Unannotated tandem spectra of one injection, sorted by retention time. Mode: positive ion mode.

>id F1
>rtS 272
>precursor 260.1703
M/Z,Relative
146.0606,9
147.0658,16
161.0523,7
175.0641,100
176.0676,18
186.0534,31
188.0720,28
189.0781,11
202.0870,18
258.1494,24

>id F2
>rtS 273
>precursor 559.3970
M/Z,Relative
270.1855,25
271.1895,4
272.2022,100
273.2063,16
288.1971,64
289.2017,21

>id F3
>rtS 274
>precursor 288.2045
M/Z,Relative
158.0617,11
159.0699,100
160.0730,8
162.0567,19
172.0769,32
175.0644,31
176.0695,9
186.0910,23
188.0712,11
286.1835,9

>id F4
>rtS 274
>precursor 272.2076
M/Z,Relative
159.0689,100
160.0723,15
168.0789,9
172.0765,65
173.0807,19
175.0643,18
184.0755,53
185.0845,22
186.0636,19
270.1851,83

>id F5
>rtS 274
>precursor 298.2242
M/Z,Relative
159.0688,78
160.0733,16
172.0766,100
173.0831,23
184.0752,11
185.0806,7
186.0918,8
198.0917,8
199.0979,6
296.2005,27

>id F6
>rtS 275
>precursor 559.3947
M/Z,Relative
214.1401,11
232.0246,12
270.1857,28
271.1858,15
272.2102,23
274.1787,13
288.2011,100
289.2020,26
296.2008,9
496.1829,9

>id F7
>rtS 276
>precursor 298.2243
M/Z,Relative
158.0642,7
159.0689,80
160.0731,14
172.0780,100
173.0821,21
184.0769,11
185.0833,4
186.0901,8
198.0938,8
296.2008,19

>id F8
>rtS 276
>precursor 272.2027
M/Z,Relative
146.0599,7
159.0704,32
172.0781,23
173.0871,6
175.0632,9
184.0766,31
185.0820,9
186.0608,14
270.1864,36
272.2002,100

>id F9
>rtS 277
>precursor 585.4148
M/Z,Relative
198.0926,5
279.1967,7
288.1963,48
289.2048,11
296.2042,26
298.2172,100
299.2198,32
300.2175,5
314.2330,5
321.1456,5

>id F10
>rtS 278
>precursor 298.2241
M/Z,Relative
145.0541,6
158.0609,8
159.0694,82
160.0727,12
172.0766,100
173.0812,24
183.0688,6
184.0782,11
198.0910,12
296.2010,17

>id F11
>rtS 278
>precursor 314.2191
M/Z,Relative
158.0631,29
159.0696,100
160.0729,33
162.0560,30
172.0761,84
174.0559,22
175.0646,33
184.0769,28
198.0934,21
216.1049,26

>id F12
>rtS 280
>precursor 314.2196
M/Z,Relative
158.0619,37
159.0700,100
160.0742,28
162.0556,24
172.0775,62
175.0636,21
184.0758,39
188.0694,21
198.0936,25
216.1036,21

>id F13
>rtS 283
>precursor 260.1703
M/Z,Relative
118.0687,13
120.0578,12
147.0666,22
174.0561,37
175.0614,100
176.0632,12
186.0565,30
188.0691,67
200.0668,11
258.1567,13

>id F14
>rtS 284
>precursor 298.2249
M/Z,Relative
145.0530,4
159.0701,88
160.0733,16
172.0778,100
173.0821,23
184.0753,7
186.0929,6
198.0925,10
296.2021,12

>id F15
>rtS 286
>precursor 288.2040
M/Z,Relative
146.0619,10
147.0692,12
175.0654,100
176.0691,13
186.0571,23
188.0726,26
189.0774,6
286.1855,29

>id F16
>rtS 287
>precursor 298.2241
M/Z,Relative
158.0604,8
159.0689,83
160.0755,10
172.0772,100
173.0813,28
184.0774,16
186.0939,11
198.0924,12
210.0938,11
296.1996,32

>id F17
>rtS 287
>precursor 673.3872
M/Z,Relative
211.1319,46
315.1061,100
333.1124,24
381.2629,73
382.2509,18
503.2434,51
527.3222,30
528.3307,18
609.8920,22
671.3556,16

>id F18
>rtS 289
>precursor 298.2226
M/Z,Relative
146.0595,16
159.0689,79
172.0782,100
173.0804,15
183.0681,17
184.0764,33
185.0833,19
210.0922,25
211.1014,17
296.2016,79

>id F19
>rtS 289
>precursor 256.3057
M/Z,Relative
52.0341,5
146.0537,7
168.0794,8
172.0776,8
186.0561,17
188.0681,7
213.1437,5
256.3037,100

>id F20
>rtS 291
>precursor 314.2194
M/Z,Relative
146.0595,24
158.0623,32
159.0695,100
160.0724,36
172.0774,88
175.0631,63
184.0769,26
188.0728,39
198.0925,40
312.2354,31

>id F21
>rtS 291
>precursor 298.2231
M/Z,Relative
146.0646,4
159.0695,30
172.0778,47
184.0776,31
185.0865,11
186.0934,7
198.0918,5
211.1011,4
296.2019,13
298.2198,100

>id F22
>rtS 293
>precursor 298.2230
M/Z,Relative
159.0702,37
172.0758,24
173.0848,10
184.0765,25
185.0821,20
186.0889,6
198.0926,16
210.0954,5
296.2011,12
298.2196,100

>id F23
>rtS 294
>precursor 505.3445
M/Z,Relative
126.1392,11
135.1191,21
136.1222,12
153.1295,100
154.1311,9
171.1344,31
172.1402,11
235.1812,12
270.1654,9
295.2367,11

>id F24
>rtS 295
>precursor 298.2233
M/Z,Relative
159.0697,75
168.0830,12
172.0768,34
173.0793,14
183.0673,11
184.0753,100
185.0853,78
186.0901,28
210.0985,15
296.2011,29

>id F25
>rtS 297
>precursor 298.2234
M/Z,Relative
159.0698,31
160.0731,4
168.0813,4
172.0774,19
173.0849,4
184.0780,35
185.0835,16
186.0901,13
198.0950,4
298.2197,100

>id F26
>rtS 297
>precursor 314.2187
M/Z,Relative
146.0621,13
159.0686,11
172.0773,6
174.0563,10
175.0648,25
184.0742,8
188.0708,14
198.0925,11
312.2287,14
314.2152,100

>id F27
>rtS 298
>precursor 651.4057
M/Z,Relative
111.0481,5
129.0582,8
135.1166,22
153.0550,9
153.1287,100
154.1317,14
171.1405,92
172.1432,8
189.1489,12
239.0934,10

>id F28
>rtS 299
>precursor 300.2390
M/Z,Relative
159.0698,33
160.0728,5
168.0831,3
172.0773,24
173.0841,8
184.0780,20
185.0856,13
186.0901,5
298.2206,57
300.2357,100

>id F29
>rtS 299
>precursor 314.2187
M/Z,Relative
146.0609,10
159.0688,22
172.0780,19
173.0835,5
175.0645,31
184.0769,7
188.0716,9
198.0951,7
312.2335,27
314.2147,100

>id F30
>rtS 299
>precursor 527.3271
M/Z,Relative
211.1317,63
212.1402,12
235.1133,9
244.1271,9
300.2258,10
357.1881,51
358.1884,9
381.2593,46
382.2744,14
527.3200,100

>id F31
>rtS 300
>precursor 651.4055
M/Z,Relative
93.0701,12
129.0408,11
135.1224,18
153.1285,72
154.1322,12
167.0648,13
171.1357,100
193.0837,11
303.1864,12
308.2236,11

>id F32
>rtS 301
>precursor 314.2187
M/Z,Relative
146.0609,28
159.0694,78
172.0776,54
174.0558,19
175.0652,100
184.0749,18
186.0875,17
188.0704,59
189.0773,17
312.2328,93

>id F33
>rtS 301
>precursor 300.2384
M/Z,Relative
159.0687,19
160.0749,3
172.0760,19
173.0800,4
184.0770,22
185.0850,11
186.0895,6
198.0914,3
298.2195,54
300.2352,100

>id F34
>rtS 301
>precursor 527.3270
M/Z,Relative
169.0561,14
209.0784,7
211.1326,51
240.1339,8
357.1908,56
358.1930,17
381.2587,40
382.2693,16
409.1683,9
527.3241,100

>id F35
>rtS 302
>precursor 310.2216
M/Z,Relative
130.0710,15
159.0697,70
172.0789,100
173.0827,25
175.0621,24
184.0788,19
186.0874,28
188.0716,19
198.0941,29
310.2171,58

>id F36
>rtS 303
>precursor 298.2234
M/Z,Relative
159.0697,29
168.0819,5
172.0777,23
173.0842,4
184.0766,50
185.0839,26
186.0918,7
198.0938,8
200.1079,2
298.2194,100

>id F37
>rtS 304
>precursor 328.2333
M/Z,Relative
159.0679,26
172.0765,40
173.0777,15
185.0959,6
188.0681,9
199.0927,7
310.2183,9
325.2408,9
326.2474,100
328.2292,23

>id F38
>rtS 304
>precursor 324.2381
M/Z,Relative
159.0689,19
160.0755,7
172.0757,39
173.0825,8
184.0761,24
185.0853,14
198.0937,28
199.0991,10
200.1076,8
324.2366,100

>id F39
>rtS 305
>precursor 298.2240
M/Z,Relative
159.0698,86
160.0741,10
168.0828,11
172.0767,69
173.0827,13
184.0766,100
185.0842,53
186.0920,20
198.0919,10
200.1074,4

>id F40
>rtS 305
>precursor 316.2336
M/Z,Relative
146.0595,13
159.0680,53
162.0544,21
172.0758,25
174.0549,11
175.0630,44
186.0904,23
188.0725,26
189.0752,13
314.2126,100

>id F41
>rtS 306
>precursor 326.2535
M/Z,Relative
159.0724,13
160.0749,14
172.0772,43
184.0760,32
185.0837,13
186.0910,9
198.0941,22
199.0986,19
324.2349,45
326.2492,100

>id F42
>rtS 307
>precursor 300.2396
M/Z,Relative
159.0693,100
160.0743,10
172.0771,73
173.0850,6
184.0776,30
185.0821,17
186.0908,17
228.1428,6
298.2196,73

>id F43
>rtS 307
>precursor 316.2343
M/Z,Relative
146.0626,4
159.0700,25
160.0719,5
162.0576,7
172.0781,8
175.0630,13
186.0876,7
188.0736,7
314.2147,27
316.2304,100

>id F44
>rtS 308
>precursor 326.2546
M/Z,Relative
159.0693,29
160.0757,11
172.0764,90
173.0835,19
184.0750,27
185.0843,16
186.0965,19
198.0895,37
199.1006,9
324.2348,100

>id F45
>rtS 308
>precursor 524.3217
M/Z,Relative
153.1289,42
169.0448,17
171.1389,35
177.0204,16
211.1333,61
245.0330,16
316.2219,19
357.1878,100
381.2606,94
382.2611,20

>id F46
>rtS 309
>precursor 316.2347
M/Z,Relative
158.0640,10
159.0696,100
160.0715,14
162.0550,32
172.0769,42
175.0650,42
176.0669,10
186.0908,17
188.0735,16
314.2124,68

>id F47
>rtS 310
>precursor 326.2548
M/Z,Relative
159.0697,33
160.0754,11
172.0745,68
173.0852,24
184.0784,21
185.0852,16
186.0921,11
198.0930,29
199.0984,17
324.2344,100

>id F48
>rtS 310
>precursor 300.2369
M/Z,Relative
124.0930,18
159.0695,48
160.0680,21
172.0758,68
175.0601,47
184.0769,61
185.0823,27
186.0610,22
245.1075,18
298.2205,100

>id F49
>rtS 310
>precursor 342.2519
M/Z,Relative
159.0670,87
160.0740,28
162.0597,40
172.0750,100
173.0828,59
175.0669,33
184.0810,47
199.0990,50
200.1097,48
340.2271,85

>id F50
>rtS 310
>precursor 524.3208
M/Z,Relative
71.0468,13
153.1244,33
154.1271,14
171.1450,28
187.0641,25
211.1328,90
287.1231,15
357.1837,44
381.2621,100
397.0745,12

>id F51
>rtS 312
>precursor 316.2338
M/Z,Relative
159.0697,100
160.0759,19
162.0575,28
172.0738,19
173.0831,12
175.0659,25
186.0920,27
188.0711,23
245.1077,12
314.2122,76

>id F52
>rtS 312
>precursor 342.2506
M/Z,Relative
159.0703,100
160.0753,23
172.0758,27
173.0801,21
175.0605,21
176.0725,24
184.0799,30
186.0903,31
254.1523,36
340.2315,57

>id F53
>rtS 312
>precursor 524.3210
M/Z,Relative
153.1332,27
169.0483,12
189.1361,8
211.1331,76
242.1529,10
331.1452,11
353.2301,9
357.1903,100
381.2622,75
433.2483,9

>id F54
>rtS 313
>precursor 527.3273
M/Z,Relative
169.0393,7
187.0580,15
203.0214,8
211.1326,70
212.1357,10
357.1895,78
358.1907,9
381.2623,100
382.2610,16
411.2029,7

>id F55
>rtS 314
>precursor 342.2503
M/Z,Relative
159.0685,15
172.0777,23
176.0720,13
183.0669,7
186.0932,12
200.1010,7
301.1415,7
324.2404,11
340.2267,14
342.2456,100

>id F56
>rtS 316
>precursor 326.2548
M/Z,Relative
159.0698,21
160.0743,6
172.0773,49
173.0837,13
184.0773,15
185.0839,9
186.0924,7
198.0943,12
324.2345,34
326.2512,100

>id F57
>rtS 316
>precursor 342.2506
M/Z,Relative
158.0612,36
159.0709,100
172.0780,73
188.0659,36
198.0900,20
200.1048,17
202.0965,17
228.1409,21
301.1503,20
324.2368,36

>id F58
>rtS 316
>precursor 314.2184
M/Z,Relative
159.0725,14
174.0537,14
175.0671,39
186.0585,16
188.0720,47
227.0955,17
245.1109,20
263.1205,21
312.1968,21
314.2194,100

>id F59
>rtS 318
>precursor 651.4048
M/Z,Relative
83.0498,14
93.0702,14
111.1191,36
135.1174,49
144.1807,14
153.1300,100
171.1438,67
172.1398,15
275.1213,13
649.4440,15

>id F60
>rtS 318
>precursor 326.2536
M/Z,Relative
120.0444,6
159.0702,21
160.0770,10
172.0760,41
183.0761,7
186.0880,10
198.0924,16
199.0997,13
324.2386,45
326.2489,100

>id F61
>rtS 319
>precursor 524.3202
M/Z,Relative
135.1161,14
153.1290,46
171.1384,23
187.0638,13
211.1331,100
245.0506,15
357.1888,76
373.2224,26
381.2644,100
409.1709,15

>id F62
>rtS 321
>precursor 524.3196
M/Z,Relative
169.0509,20
171.1411,22
187.0556,17
190.0225,20
211.1342,73
242.1530,18
263.0473,17
285.3549,16
357.1862,66
381.2653,100

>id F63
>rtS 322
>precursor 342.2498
M/Z,Relative
158.0631,30
159.0688,100
172.0767,72
173.0801,45
174.0569,31
175.0627,63
186.0894,45
197.0894,23
214.1124,23
324.2292,38

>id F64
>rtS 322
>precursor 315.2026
M/Z,Relative
146.0572,20
147.0701,23
159.0759,14
170.1010,20
175.0654,100
186.0572,20
188.0689,38
189.0729,29
198.0929,19
313.2365,18

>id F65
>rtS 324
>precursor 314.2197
M/Z,Relative
146.0613,9
147.0722,8
174.0629,16
175.0638,35
176.0678,15
186.0573,27
188.0739,20
189.0728,8
312.2015,16
314.2155,100

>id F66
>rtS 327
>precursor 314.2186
M/Z,Relative
146.0630,42
174.0562,18
175.0614,100
186.0532,30
187.0552,22
188.0736,30
199.0667,23
201.0505,18
214.0936,26
260.0597,22

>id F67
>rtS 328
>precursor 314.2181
M/Z,Relative
132.0773,21
140.1447,20
146.0623,47
175.0634,100
186.0589,54
188.0741,43
189.0919,23
200.0697,34
216.1128,31
312.1925,33

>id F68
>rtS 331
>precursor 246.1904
M/Z,Relative
159.0747,5
172.1029,7
174.1181,5
216.1379,8
217.1360,7
230.1534,44
231.1597,22
232.1710,5
244.1649,7
246.1889,100

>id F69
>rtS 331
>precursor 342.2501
M/Z,Relative
159.0725,16
162.0527,8
172.0778,20
173.0880,11
174.0643,11
175.0634,18
176.0638,9
241.2415,8
283.1521,9
342.2451,100

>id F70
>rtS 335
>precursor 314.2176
M/Z,Relative
114.0111,26
120.0438,31
137.1353,24
146.0643,39
175.0666,100
176.0633,49
186.0559,59
200.0713,41
292.3631,35
312.1855,25

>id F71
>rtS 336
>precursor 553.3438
M/Z,Relative
169.0500,9
187.0579,14
211.1317,44
313.0984,5
357.1912,59
358.1915,6
407.2762,56
408.2917,10
409.2892,7
553.3362,100

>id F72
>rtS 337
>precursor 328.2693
M/Z,Relative
159.0702,34
172.0775,55
173.0906,14
184.0786,19
185.0829,34
198.0929,18
213.1249,17
240.2224,11
271.1217,21
326.2485,100

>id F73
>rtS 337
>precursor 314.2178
M/Z,Relative
118.0619,8
174.0647,8
175.0623,15
177.0713,7
186.0610,11
188.0702,20
189.0745,13
200.0624,12
312.1965,12
314.2145,100

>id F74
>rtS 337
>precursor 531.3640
M/Z,Relative
95.0848,31
109.1038,13
135.1180,45
137.1334,34
153.1291,100
161.1323,31
171.1414,24
179.1442,39
181.1590,12
199.1727,15

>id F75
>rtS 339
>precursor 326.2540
M/Z,Relative
159.0693,49
168.0813,20
172.0756,53
173.0820,20
184.0786,100
185.0843,36
186.0889,25
199.0989,13
241.0727,14
289.1354,15

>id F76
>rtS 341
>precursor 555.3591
M/Z,Relative
187.0622,11
211.1319,24
239.1590,22
357.1900,62
385.2195,31
409.2964,54
410.2977,18
535.3375,11
553.3406,29
555.3511,100

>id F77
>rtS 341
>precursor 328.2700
M/Z,Relative
159.0692,42
169.0806,7
172.0781,8
173.0853,8
181.0629,8
184.0765,18
185.0823,10
198.0928,7
214.1217,11
326.2474,100

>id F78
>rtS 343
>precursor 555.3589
M/Z,Relative
211.1304,28
239.1593,11
313.1060,10
357.1878,37
385.2203,14
409.2952,43
410.3004,9
411.2068,9
427.2343,7
555.3506,100

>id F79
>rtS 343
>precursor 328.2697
M/Z,Relative
159.0700,14
173.0786,8
185.0549,6
196.0798,6
255.1372,7
257.0651,7
263.0989,6
271.0883,6
326.2417,16
328.2675,100

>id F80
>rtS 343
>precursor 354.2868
M/Z,Relative
143.0879,21
159.0724,57
172.0763,100
173.0741,20
198.0931,24
226.1213,29
242.1628,24
254.1506,19
270.1761,21
352.2579,65

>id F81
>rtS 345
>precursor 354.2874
M/Z,Relative
109.1104,20
159.0672,49
172.0762,100
173.0846,27
185.0849,28
198.0929,20
218.8671,25
267.1566,20
283.2696,22
352.2625,31

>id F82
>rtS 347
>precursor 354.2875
M/Z,Relative
145.0461,15
149.1820,10
159.0633,21
172.0753,100
173.0820,25
184.0770,32
186.0878,15
191.0426,16
270.1859,20
352.2614,50

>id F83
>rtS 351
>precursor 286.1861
M/Z,Relative
146.0602,11
147.0674,11
158.0611,10
175.0617,83
186.0587,100
188.0707,30
198.0841,11
200.0787,9
202.0958,16
220.0760,11

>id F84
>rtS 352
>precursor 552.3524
M/Z,Relative
102.0901,27
123.1152,24
169.0477,48
171.1341,25
181.1661,38
190.8052,27
199.1822,27
211.1301,87
357.1864,85
409.2928,100

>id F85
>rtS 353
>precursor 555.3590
M/Z,Relative
169.0432,34
211.1310,53
228.1387,39
271.1830,35
340.3246,87
357.1893,71
358.1950,45
385.2154,52
409.2944,100
440.2684,45

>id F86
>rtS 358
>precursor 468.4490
M/Z,Relative
156.9487,10
163.0842,8
311.2909,38
312.2978,7
313.2951,9
317.2509,9
328.3270,13
368.3520,100
369.3332,8
412.3835,8

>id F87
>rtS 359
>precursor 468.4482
M/Z,Relative
85.0654,8
221.0220,8
291.1870,7
311.2943,56
312.2987,18
313.3124,6
328.3194,13
368.3530,100
369.3554,26
372.2624,7

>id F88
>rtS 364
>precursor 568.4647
M/Z,Relative
95.0850,23
97.1031,16
174.0560,13
214.0840,14
286.1790,21
288.2359,13
311.2929,33
368.3517,100
369.3605,14
423.3107,26

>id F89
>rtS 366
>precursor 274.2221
M/Z,Relative
159.0672,10
186.0591,8
188.0712,7
243.1652,7
244.1681,18
258.1890,27
259.1894,30
260.1998,9
272.2028,9
274.2183,100

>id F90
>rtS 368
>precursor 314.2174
M/Z,Relative
159.0721,19
162.0604,13
175.0592,20
177.0797,10
186.0541,12
187.0639,10
188.0771,11
200.0743,10
312.1905,31
312.3674,100

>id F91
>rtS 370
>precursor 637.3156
M/Z,Relative
147.1165,25
221.0410,13
337.0250,50
393.0901,48
413.0570,14
469.1075,11
525.1763,37
581.2418,100
582.2513,21
637.3113,14

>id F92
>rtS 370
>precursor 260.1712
M/Z,Relative
119.0611,10
146.0611,14
147.0661,19
175.0656,100
176.0632,8
186.0627,9
188.0709,8
190.0835,7
214.1215,10
258.1489,15

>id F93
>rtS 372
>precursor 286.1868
M/Z,Relative
146.0598,16
147.0627,13
169.0806,9
174.0574,10
175.0616,28
176.0655,12
186.0566,100
188.0728,16
189.0833,16
202.0870,11

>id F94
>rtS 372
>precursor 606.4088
M/Z,Relative
102.0706,87
166.0855,100
248.2508,64
287.2203,69
325.2827,87
332.1237,62
350.9453,80
461.3236,56
462.2276,77
596.9583,82

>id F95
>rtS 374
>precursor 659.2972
M/Z,Relative
167.0150,7
286.1734,8
340.2812,9
340.7869,11
343.2269,7
391.1652,8
392.1617,10
393.0836,9
495.2612,8
659.2887,100

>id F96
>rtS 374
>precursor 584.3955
M/Z,Relative
239.1632,69
268.1725,56
286.2097,54
310.1058,68
385.2252,71
437.3217,63
555.9219,64
563.3766,75
565.3729,100
566.3798,58

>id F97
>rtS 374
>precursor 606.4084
M/Z,Relative
286.1734,7
291.1875,11
343.2505,7
355.1851,9
401.2768,12
407.1922,20
471.3161,9
472.2299,10
603.4572,8
606.4062,100

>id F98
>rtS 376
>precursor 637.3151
M/Z,Relative
147.1182,14
239.0506,11
337.0232,62
338.0179,6
393.0873,42
469.1204,9
525.1828,30
581.2454,100
582.2437,18
606.4059,8

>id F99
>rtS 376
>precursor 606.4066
M/Z,Relative
89.0598,11
144.0806,10
189.0043,9
210.1299,8
407.1978,11
421.2458,7
603.4515,18
604.4324,8
604.8954,8
606.3990,100

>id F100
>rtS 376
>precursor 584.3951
M/Z,Relative
123.1080,32
193.1187,34
213.1342,29
239.1566,100
286.1841,38
314.2274,39
370.3960,32
437.3145,35
491.3255,38
540.3429,32

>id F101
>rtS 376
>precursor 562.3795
M/Z,Relative
125.1282,25
144.0730,25
163.1471,50
175.0584,22
181.1618,84
199.1708,100
200.1615,23
359.0997,24
469.3393,26
559.4175,28

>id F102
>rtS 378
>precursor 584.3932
M/Z,Relative
84.0807,39
189.1182,54
239.1593,80
286.1931,37
289.1569,36
298.2119,47
310.2852,40
368.3491,51
437.3151,100
442.2490,48

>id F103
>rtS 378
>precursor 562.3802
M/Z,Relative
125.0961,24
139.1163,32
163.1494,38
177.1136,32
181.1580,100
199.1776,29
227.2148,27
315.1770,22
559.4013,34
560.4391,29

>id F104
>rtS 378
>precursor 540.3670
M/Z,Relative
144.0806,100
260.1704,72
272.1909,70
287.0256,53
288.1855,100
288.9944,53
329.2374,84
401.3148,67
425.1530,72
507.3624,58

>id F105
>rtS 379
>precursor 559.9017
M/Z,Relative
163.1472,32
168.1039,28
181.1635,100
188.1028,26
199.1786,25
272.2014,42
274.1398,25
277.1601,30
315.2110,31
333.1814,35

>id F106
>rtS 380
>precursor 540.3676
M/Z,Relative
89.0557,59
133.0901,100
240.1332,59
260.1590,54
262.1067,66
341.2808,44
347.1818,44
377.2226,46
494.8633,46
538.5099,44

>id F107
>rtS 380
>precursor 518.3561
M/Z,Relative
217.0977,82
276.0425,77
287.1659,53
307.1045,68
333.1812,73
497.3478,68
515.3784,100
516.4048,82

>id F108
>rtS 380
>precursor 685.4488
M/Z,Relative
309.1744,70
325.0984,65
345.2842,68
469.2283,51
496.2964,100
518.8400,92

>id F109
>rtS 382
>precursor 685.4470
M/Z,Relative
169.1387,4
250.1761,11
268.2516,5
298.2892,5
350.1577,4
384.1375,4
395.2856,5
495.2612,5
664.4525,4
685.4373,100

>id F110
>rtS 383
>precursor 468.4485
M/Z,Relative
102.0900,7
156.1515,8
167.1386,7
259.1641,7
311.2949,61
312.3371,12
328.3190,26
368.3580,100
369.3551,24
370.3634,8

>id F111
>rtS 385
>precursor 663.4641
M/Z,Relative
327.0845,13
383.1362,42
439.2021,74
440.1959,9
495.2671,100
496.2736,17
551.3286,62
552.3386,25
607.3837,38
608.3881,13

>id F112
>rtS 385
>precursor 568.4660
M/Z,Relative
239.2356,10
294.0588,27
311.2945,23
312.3005,13
313.3017,13
328.3212,14
368.3538,100
369.3519,45
394.3414,12
568.4580,38

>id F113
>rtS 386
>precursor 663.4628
M/Z,Relative
333.9798,7
383.1361,32
439.1973,50
440.2060,12
495.2640,100
496.2623,25
551.3271,66
552.3370,20
607.3864,28
608.3920,7

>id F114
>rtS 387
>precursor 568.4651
M/Z,Relative
135.1126,14
247.2557,11
265.2534,33
284.3031,12
294.0659,22
311.2978,48
368.3556,100
369.3616,16
450.4350,11
568.4658,18

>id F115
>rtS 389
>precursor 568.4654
M/Z,Relative
85.1008,14
248.2479,15
265.2558,45
284.2987,69
294.0685,25
295.0663,12
311.2883,38
368.3546,100
369.3568,39
568.4598,33

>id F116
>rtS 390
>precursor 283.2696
M/Z,Relative
88.0720,11
119.0820,13
120.0553,19
135.1199,20
163.1122,22
175.0667,18
180.0789,33
186.0540,38
226.0948,100
227.1046,17

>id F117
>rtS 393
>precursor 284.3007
M/Z,Relative
146.0613,13
149.1277,7
155.0781,7
159.0642,8
175.0620,14
186.0569,32
188.0741,9
227.1024,11
282.1624,10
284.2982,100

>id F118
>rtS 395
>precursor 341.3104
M/Z,Relative
195.1346,100
202.0939,91
298.2120,91

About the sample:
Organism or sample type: Pseudomonas aeruginosa
Instrument: microTOF LC
Study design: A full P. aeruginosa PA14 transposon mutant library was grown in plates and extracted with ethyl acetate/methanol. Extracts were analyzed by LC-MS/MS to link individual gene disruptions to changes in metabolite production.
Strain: PA14
Extract: ethyl acetate/methanol
Genotype: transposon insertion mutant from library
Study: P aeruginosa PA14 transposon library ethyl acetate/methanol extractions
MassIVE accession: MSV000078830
